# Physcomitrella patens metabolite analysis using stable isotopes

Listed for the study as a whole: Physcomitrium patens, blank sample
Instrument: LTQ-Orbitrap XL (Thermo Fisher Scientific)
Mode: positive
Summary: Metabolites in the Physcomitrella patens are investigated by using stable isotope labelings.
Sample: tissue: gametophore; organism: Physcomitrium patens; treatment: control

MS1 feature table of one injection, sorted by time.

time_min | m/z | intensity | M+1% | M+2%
16.92 | 420.035 | 4.2e4 | - | -
16.92 | 187.449 | 3.7e4 | 20 | -
16.92 | 216.150 | 3.7e4 | - | -
16.92 | 188.625 | 3.2e4 | - | -
16.92 | 197.723 | 3.1e4 | - | -
16.92 | 188.629 | 3.0e4 | - | -
16.92 | 188.633 | 3.0e4 | - | -
16.92 | 188.107 | 3.0e4 | - | -
16.92 | 188.636 | 2.9e4 | - | -
16.92 | 315.218 | 2.6e4 | - | -
16.92 | 188.639 | 2.5e4 | - | -
16.92 | 287.231 | 2.5e4 | - | -
16.92 | 188.643 | 2.5e4 | - | -
16.92 | 186.855 | 2.4e4 | - | -
16.92 | 498.790 | 2.4e4 | - | -
16.92 | 151.099 | 2.3e4 | - | -
16.92 | 188.612 | 2.2e4 | - | -
16.92 | 578.857 | 2.0e4 | - | -
16.92 | 188.605 | 2.0e4 | - | -
16.92 | 188.647 | 1.9e4 | - | -
16.95 | 341.207 | 1.5e5 | 32 | -
16.95 | 187.165 | 1.3e5 | 23 | -
16.95 | 187.137 | 1.1e5 | 34 | -
16.95 | 187.171 | 1.1e5 | 28 | -
16.95 | 418.080 | 1.0e5 | 16 | -
16.95 | 373.317 | 1.0e5 | 24 | -
16.95 | 291.107 | 9.3e4 | 16 | -
16.95 | 231.050 | 8.9e4 | - | -
16.95 | 273.097 | 3.5e4 | - | -
16.95 | 188.617 | 3.0e4 | - | -
16.95 | 188.621 | 2.6e4 | - | -
16.95 | 197.721 | 2.4e4 | - | -
16.95 | 187.639 | 2.4e4 | - | -
16.95 | 188.609 | 2.4e4 | - | -
16.95 | 127.039 | 2.3e4 | - | -
16.95 | 382.290 | 2.2e4 | - | -
16.95 | 188.615 | 2.1e4 | - | -
16.95 | 578.541 | 2.0e4 | - | -
16.95 | 187.412 | 2.0e4 | - | -
16.98 | 681.407 | 1.8e5 | 33 | 7
16.98 | 339.312 | 1.5e5 | 21 | -
16.98 | 187.167 | 8.1e4 | 16 | -
16.98 | 187.198 | 3.1e4 | - | -
16.98 | 187.107 | 3.0e4 | 32 | -
16.98 | 209.662 | 2.9e4 | - | -
16.98 | 373.333 | 2.9e4 | - | -
16.98 | 578.695 | 2.9e4 | - | -
16.98 | 187.204 | 2.6e4 | - | -
16.98 | 373.236 | 2.3e4 | - | -
17.03 | 214.655 | 9.1e4 | 22 | -
17.03 | 317.171 | 4.6e4 | - | -
17.03 | 261.108 | 4.3e4 | - | -
17.06 | 302.207 | 4.0e4 | - | -
17.06 | 318.155 | 2.5e4 | - | -
17.09 | 443.027 | 2.3e4 | - | -
17.12 | 181.050 | 8.0e4 | - | -
17.12 | 333.202 | 7.3e4 | 15 | -
17.12 | 485.198 | 3.1e4 | - | -
17.12 | 490.153 | 2.6e4 | - | -
17.12 | 325.205 | 2.1e4 | - | -
17.15 | 187.145 | 1.2e5 | 39 | -
17.15 | 187.183 | 4.0e4 | 21 | -
17.15 | 290.189 | 3.6e4 | 55 | -
17.15 | 358.199 | 2.3e4 | - | -
17.15 | 420.734 | 2.1e4 | - | -
17.15 | 373.384 | 2.0e4 | - | -
17.15 | 585.196 | 2.0e4 | - | -
17.15 | 309.181 | 1.9e4 | - | -
17.18 | 373.308 | 1.4e5 | 18 | -
17.18 | 373.288 | 1.2e5 | 19 | -
17.18 | 373.283 | 9.9e4 | 22 | -
17.18 | 187.141 | 9.0e4 | 38 | -
17.18 | 187.163 | 8.8e4 | 20 | -
17.18 | 187.161 | 7.8e4 | 22 | -
17.18 | 120.081 | 6.2e4 | - | -
17.18 | 187.168 | 5.8e4 | - | -
17.18 | 174.091 | 5.5e4 | - | -
17.18 | 187.135 | 5.2e4 | 10 | -
17.18 | 187.169 | 4.9e4 | - | -
17.18 | 187.121 | 4.4e4 | 23 | -
17.18 | 373.324 | 4.2e4 | - | -
17.18 | 187.127 | 4.2e4 | - | -
17.18 | 373.328 | 4.0e4 | - | -
17.18 | 209.662 | 3.2e4 | - | -
17.18 | 373.340 | 2.6e4 | - | -
17.18 | 373.248 | 2.4e4 | - | -
17.18 | 373.345 | 2.2e4 | - | -
17.18 | 373.210 | 2.0e4 | - | -
17.18 | 186.855 | 2.0e4 | - | -
17.20 | 187.143 | 1.4e5 | 33 | -
17.20 | 187.160 | 1.1e5 | 27 | -
17.20 | 286.228 | 1.1e5 | - | -
17.20 | 373.313 | 1.1e5 | 23 | -
17.20 | 294.101 | 8.0e4 | 12 | -
17.20 | 373.278 | 6.8e4 | 19 | -
17.20 | 373.273 | 6.2e4 | 24 | -
17.20 | 187.136 | 6.1e4 | 9 | -
17.20 | 373.319 | 5.3e4 | - | -
17.20 | 187.125 | 4.0e4 | - | -
17.20 | 187.117 | 3.9e4 | 26 | -
17.20 | 187.186 | 3.8e4 | 21 | -
17.20 | 428.213 | 2.2e4 | - | -
17.20 | 373.200 | 2.0e4 | - | -
17.23 | 314.213 | 7.2e4 | 19 | -
17.23 | 411.186 | 6.0e4 | 12 | -
17.23 | 187.128 | 5.7e4 | - | -
17.23 | 187.660 | 2.6e4 | - | -
17.23 | 373.220 | 1.9e4 | - | -
17.23 | 187.212 | 1.9e4 | - | -
17.28 | 135.101 | 6.3e4 | - | -
17.28 | 321.184 | 3.7e4 | - | -
17.28 | 409.187 | 2.1e4 | - | -
17.28 | 652.846 | 2.1e4 | 42 | -
17.28 | 206.094 | 2.0e4 | - | -
17.28 | 132.102 | 2.0e4 | - | -
17.28 | 209.092 | 1.9e4 | - | -
17.31 | 205.101 | 5.2e4 | - | -
17.31 | 205.093 | 5.0e4 | - | -
17.31 | 743.350 | 3.8e4 | 41 | -
17.31 | 205.092 | 3.6e4 | - | -
17.31 | 555.219 | 2.6e4 | - | -
17.31 | 631.198 | 2.6e4 | - | -
17.31 | 604.144 | 2.2e4 | - | -
17.34 | 368.155 | 8.8e4 | 11 | -
17.34 | 187.651 | 4.4e4 | - | -
17.34 | 466.007 | 4.1e4 | 15 | -
17.34 | 171.065 | 3.8e4 | - | -
17.38 | 758.141 | 1.8e5 | 31 | 7
17.38 | 214.655 | 1.5e5 | 31 | -
17.38 | 283.175 | 9.6e4 | 10 | -
17.38 | 353.050 | 5.5e4 | 17 | -
17.38 | 394.022 | 5.2e4 | 15 | 5
17.38 | 428.302 | 4.6e4 | - | -
17.38 | 398.166 | 4.1e4 | 15 | -
17.38 | 328.233 | 3.4e4 | - | -
17.38 | 369.040 | 2.4e4 | - | -
17.38 | 231.170 | 2.3e4 | - | -
17.38 | 393.014 | 2.3e4 | - | -
17.38 | 381.139 | 2.2e4 | - | -
17.38 | 1128.195 | 1.9e4 | 38 | -
17.41 | 117.091 | 1.4e5 | - | -
17.41 | 519.230 | 7.2e4 | 19 | -
17.41 | 135.096 | 3.5e4 | - | -
17.41 | 135.105 | 2.8e4 | - | -
17.45 | 390.187 | 1.8e5 | 15 | -
17.45 | 157.083 | 4.9e4 | - | -
17.45 | 422.311 | 4.1e4 | 19 | -
17.45 | 222.652 | 3.9e4 | 30 | -
17.45 | 115.527 | 3.0e4 | - | -
17.45 | 234.019 | 2.5e4 | - | -
17.45 | 420.114 | 2.5e4 | - | -
17.49 | 178.134 | 8.4e4 | 9 | -
17.49 | 166.144 | 3.3e4 | - | -
17.49 | 135.097 | 2.9e4 | - | -
17.52 | 186.956 | 1.6e5 | - | -
17.52 | 304.285 | 4.9e4 | 15 | -
17.52 | 458.129 | 2.6e4 | 21 | -
17.52 | 565.271 | 2.3e4 | - | -
17.56 | 371.641 | 8.9e4 | 37 | -
17.56 | 396.150 | 4.3e4 | 15 | -
17.56 | 475.156 | 4.1e4 | 17 | -
17.56 | 361.113 | 2.3e4 | - | -
17.60 | 316.212 | 1.7e5 | 16 | -
17.60 | 548.161 | 5.1e4 | 24 | -
17.60 | 223.660 | 3.2e4 | 24 | -
17.64 | 261.145 | 9.0e4 | - | -
17.64 | 552.338 | 2.4e4 | 21 | -
17.69 | 436.145 | 5.5e4 | 18 | -
17.69 | 422.138 | 4.4e4 | 18 | -
17.69 | 419.118 | 3.5e4 | - | -
17.69 | 318.264 | 2.5e4 | 18 | -
17.73 | 158.961 | 9.5e4 | - | -
17.73 | 392.218 | 5.2e4 | - | -
17.73 | 648.272 | 5.0e4 | 30 | -
17.73 | 386.647 | 2.3e4 | 25 | -
17.73 | 266.102 | 2.3e4 | - | -
17.73 | 394.644 | 2.1e4 | - | -
17.77 | 171.149 | 1.3e5 | - | -
17.81 | 261.181 | 1.8e5 | 10 | -
17.81 | 390.140 | 1.4e5 | 16 | -
17.81 | 600.215 | 1.2e5 | 23 | -
17.81 | 164.042 | 5.4e4 | - | -
17.81 | 281.066 | 3.7e4 | - | -
17.81 | 214.655 | 2.8e4 | - | -
17.85 | 316.103 | 1.4e5 | 12 | -
17.85 | 265.112 | 5.8e4 | 13 | -
17.85 | 614.172 | 2.6e4 | - | -
17.89 | 670.318 | 4.9e4 | 35 | -
17.89 | 294.861 | 2.6e4 | 54 | -
17.89 | 283.081 | 2.5e4 | - | -
17.93 | 412.146 | 8.4e4 | 41 | -
17.93 | 147.044 | 6.2e4 | - | -
17.93 | 294.101 | 5.9e4 | - | -
17.93 | 520.196 | 2.5e4 | - | -
17.98 | 450.124 | 1.1e5 | 19 | -
17.98 | 388.088 | 9.8e4 | 17 | -
17.98 | 457.112 | 6.0e4 | 15 | -
18.02 | 433.098 | 5.5e4 | - | -
18.02 | 407.280 | 2.9e4 | - | -
18.06 | 249.061 | 8.2e4 | - | -
